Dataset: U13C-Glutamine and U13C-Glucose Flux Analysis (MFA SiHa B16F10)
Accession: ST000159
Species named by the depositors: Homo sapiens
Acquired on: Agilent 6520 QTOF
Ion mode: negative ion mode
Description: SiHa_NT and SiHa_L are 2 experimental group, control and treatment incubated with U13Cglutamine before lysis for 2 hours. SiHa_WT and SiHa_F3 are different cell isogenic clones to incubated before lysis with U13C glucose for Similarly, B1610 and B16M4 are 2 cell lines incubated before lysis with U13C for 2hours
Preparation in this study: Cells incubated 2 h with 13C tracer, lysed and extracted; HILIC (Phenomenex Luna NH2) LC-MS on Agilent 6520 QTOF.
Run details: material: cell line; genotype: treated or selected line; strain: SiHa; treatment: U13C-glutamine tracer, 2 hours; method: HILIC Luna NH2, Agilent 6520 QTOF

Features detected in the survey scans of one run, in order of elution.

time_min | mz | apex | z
9.19 | 176.039 | 1.4e3 | -
9.27 | 347.090 | 2.1e3 | -
9.27 | 388.131 | 2.1e3 | -
9.27 | 288.066 | 2.1e3 | -
9.27 | 346.089 | 9.6e2 | -
9.29 | 227.199 | 1.1e3 | -
9.31 | 635.208 | 2.1e3 | -
9.31 | 284.267 | 9.5e2 | -
9.32 | 132.011 | 1.7e3 | -
9.32 | 189.032 | 1.4e3 | -
9.32 | 637.213 | 1.3e3 | -
9.32 | 326.029 | 1.3e3 | -
9.34 | 637.207 | 1.2e3 | -
9.34 | 316.063 | 1.2e3 | -
9.34 | 317.096 | 1.2e3 | -
9.34 | 333.105 | 9.6e2 | -
9.36 | 390.129 | 1.2e3 | -
9.36 | 356.993 | 1.0e3 | -
9.37 | 248.043 | 2.6e3 | -
9.39 | 331.099 | 2.1e3 | -
9.39 | 389.122 | 1.7e3 | -
9.39 | 808.562 | 1.2e3 | -
9.39 | 402.137 | 9.5e2 | -
9.39 | 423.094 | 9.4e2 | -
9.41 | 265.995 | 1.5e3 | -
9.41 | 278.109 | 9.7e2 | -
9.42 | 331.103 | 2.1e3 | -
9.42 | 332.915 | 1.1e3 | -
9.42 | 203.020 | 1.0e3 | -
9.42 | 781.568 | 1.0e3 | -
9.44 | 174.087 | 2.5e3 | -
9.46 | 327.030 | 1.7e3 | -
9.46 | 326.033 | 1.3e3 | -
9.46 | 257.923 | 1.3e3 | -
9.46 | 332.090 | 1.2e3 | -
9.46 | 431.174 | 9.8e2 | -
9.47 | 330.918 | 2.0e3 | -
9.47 | 232.922 | 1.2e3 | -
9.47 | 306.065 | 9.8e2 | -
9.49 | 636.213 | 1.2e3 | -
9.49 | 519.113 | 1.1e3 | -
9.49 | 290.064 | 1.1e3 | -
9.49 | 701.190 | 1.1e3 | -
9.49 | 180.062 | 1.1e3 | -
9.49 | 267.991 | 1.0e3 | -
9.51 | 131.076 | 2.7e3 | -
9.51 | 329.093 | 2.3e3 | -
9.51 | 388.130 | 2.2e3 | -
9.51 | 369.241 | 1.8e3 | -
9.51 | 364.128 | 1.3e3 | -
9.52 | 328.150 | 2.9e3 | -
9.52 | 263.052 | 1.9e3 | -
9.52 | 276.057 | 1.3e3 | -
9.54 | 329.097 | 2.5e3 | -
9.54 | 323.144 | 2.2e3 | -
9.54 | 364.123 | 1.2e3 | -
9.54 | 542.143 | 1.0e3 | -
9.54 | 381.101 | 1.0e3 | -
9.54 | 283.027 | 9.9e2 | -
9.56 | 312.907 | 1.6e3 | -
9.56 | 147.067 | 1.6e3 | -
9.56 | 373.116 | 1.0e3 | -
9.57 | 208.933 | 2.8e3 | -
9.57 | 271.152 | 1.4e3 | -
9.57 | 339.038 | 1.4e3 | -
9.57 | 330.087 | 1.3e3 | -
9.57 | 855.978 | 1.0e3 | -
9.57 | 983.994 | 9.4e2 | -
9.59 | 257.925 | 1.1e3 | -
9.59 | 306.069 | 1.0e3 | -
9.59 | 259.920 | 9.7e2 | -
9.59 | 316.062 | 9.6e2 | -
9.61 | 131.071 | 1.8e3 | -
9.61 | 304.078 | 1.7e3 | -
9.61 | 297.029 | 1.2e3 | -
9.61 | 422.117 | 1.0e3 | -
9.61 | 262.060 | 1.0e3 | -
9.62 | 192.996 | 2.9e3 | -
9.62 | 413.057 | 1.5e3 | -
9.62 | 326.036 | 1.4e3 | -
9.62 | 372.133 | 1.2e3 | -
9.62 | 392.959 | 1.2e3 | -
9.62 | 283.088 | 1.1e3 | -
9.62 | 290.070 | 1.1e3 | -
9.62 | 387.069 | 1.1e3 | -
9.62 | 297.144 | 1.1e3 | -
9.62 | 329.144 | 1.1e3 | -
9.62 | 333.104 | 1.0e3 | -
9.62 | 381.106 | 9.6e2 | -
9.64 | 982.995 | 3.1e3 | -
9.64 | 286.932 | 1.1e3 | -
9.64 | 346.093 | 1.1e3 | -
9.66 | 192.998 | 2.4e3 | -
9.66 | 503.172 | 1.1e3 | -
9.66 | 415.172 | 9.7e2 | -
9.67 | 148.990 | 2.6e3 | -
9.67 | 224.010 | 1.8e3 | -
9.67 | 308.085 | 1.8e3 | -
9.67 | 144.046 | 1.4e3 | -
9.67 | 279.065 | 1.2e3 | -
9.67 | 280.978 | 1.0e3 | -
9.67 | 210.931 | 1.0e3 | -
9.69 | 225.085 | 1.3e3 | -
9.69 | 417.072 | 1.3e3 | -
9.69 | 390.138 | 1.0e3 | -
9.71 | 181.050 | 3.0e3 | -
9.71 | 419.086 | 2.7e3 | -
9.71 | 114.024 | 2.2e3 | -
9.71 | 279.073 | 1.3e3 | -
9.71 | 217.112 | 1.0e3 | -
9.72 | 89.024 | 1.7e3 | -
9.72 | 330.090 | 9.6e2 | -
9.74 | 190.063 | 2.6e3 | -
9.74 | 344.088 | 1.9e3 | -
9.74 | 130.052 | 1.5e3 | -
9.74 | 224.013 | 1.2e3 | -
9.76 | 1010.025 | 2.8e3 | 1
9.76 | 263.161 | 2.7e3 | -
9.76 | 269.979 | 2.6e3 | -
9.76 | 287.988 | 1.9e3 | -
9.76 | 252.967 | 1.1e3 | -
9.76 | 525.289 | 9.5e2 | -
9.76 | 242.076 | 9.5e2 | -
9.77 | 373.063 | 1.1e3 | -
9.79 | 325.029 | 1.8e3 | -
9.79 | 417.076 | 1.4e3 | -
9.79 | 288.069 | 1.3e3 | -
9.82 | 190.069 | 3.0e3 | -
9.82 | 524.297 | 2.1e3 | 1
9.84 | 420.098 | 1.4e3 | -
9.86 | 316.117 | 2.4e3 | -
9.86 | 274.050 | 2.0e3 | -
9.86 | 802.563 | 1.1e3 | -
9.86 | 392.292 | 9.9e2 | -
9.87 | 160.061 | 3.2e3 | -
9.87 | 172.062 | 1.0e3 | -
9.87 | 232.078 | 9.5e2 | -
9.89 | 405.152 | 2.4e3 | -
9.89 | 157.122 | 1.5e3 | -
9.89 | 147.076 | 1.2e3 | -
9.89 | 116.036 | 1.1e3 | -
9.92 | 138.019 | 9.5e2 | -
9.94 | 227.200 | 1.4e3 | -
9.94 | 522.278 | 1.3e3 | -
9.96 | 104.035 | 1.3e3 | -
9.96 | 257.078 | 1.1e3 | -
9.97 | 212.021 | 1.9e3 | -
9.97 | 225.088 | 1.7e3 | -
9.97 | 331.127 | 1.4e3 | -
9.97 | 399.058 | 1.2e3 | -
9.99 | 161.993 | 1.7e3 | -
9.99 | 446.191 | 1.7e3 | -
9.99 | 558.360 | 1.2e3 | -
9.99 | 289.056 | 9.7e2 | -
10.01 | 304.065 | 2.1e3 | -
10.01 | 147.082 | 1.3e3 | -
10.01 | 272.100 | 9.9e2 | -
10.02 | 276.062 | 3.1e3 | -
10.02 | 465.174 | 2.0e3 | -
10.02 | 549.171 | 2.0e3 | -
10.02 | 144.030 | 1.2e3 | -
10.02 | 231.062 | 1.0e3 | -
10.04 | 216.086 | 2.9e3 | -
10.04 | 549.177 | 1.8e3 | -
10.04 | 130.086 | 1.7e3 | -
10.04 | 406.153 | 1.3e3 | -
10.06 | 444.202 | 1.8e3 | -
10.06 | 399.056 | 1.6e3 | -
10.06 | 208.936 | 1.1e3 | -
10.07 | 324.076 | 2.0e3 | -
10.07 | 281.098 | 1.4e3 | -
10.07 | 401.058 | 1.3e3 | -
10.07 | 240.082 | 1.0e3 | -
10.07 | 392.290 | 1.0e3 | -
10.09 | 126.017 | 1.2e3 | -
10.09 | 331.121 | 1.1e3 | -
10.09 | 171.137 | 1.1e3 | -
10.09 | 391.171 | 9.7e2 | -
10.11 | 174.955 | 1.5e3 | -
10.11 | 277.108 | 1.3e3 | -
10.12 | 131.046 | 2.0e3 | -
10.14 | 352.161 | 1.6e3 | -
10.16 | 331.267 | 1.1e3 | -
10.16 | 240.085 | 9.8e2 | -
10.17 | 392.072 | 2.3e3 | -
10.17 | 215.041 | 1.8e3 | -
10.17 | 129.040 | 1.4e3 | -
10.17 | 373.113 | 1.2e3 | -
10.19 | 345.116 | 1.8e3 | -
10.19 | 316.109 | 1.1e3 | -
10.21 | 193.053 | 2.4e3 | -
10.22 | 285.099 | 3.0e3 | -
10.22 | 144.062 | 1.0e3 | -
10.26 | 164.039 | 1.8e3 | -
10.26 | 406.160 | 1.2e3 | -
10.26 | 211.072 | 1.2e3 | -
10.26 | 331.270 | 1.0e3 | -
10.27 | 134.048 | 1.2e3 | -
10.27 | 307.018 | 9.7e2 | -
10.29 | 210.933 | 1.0e3 | -
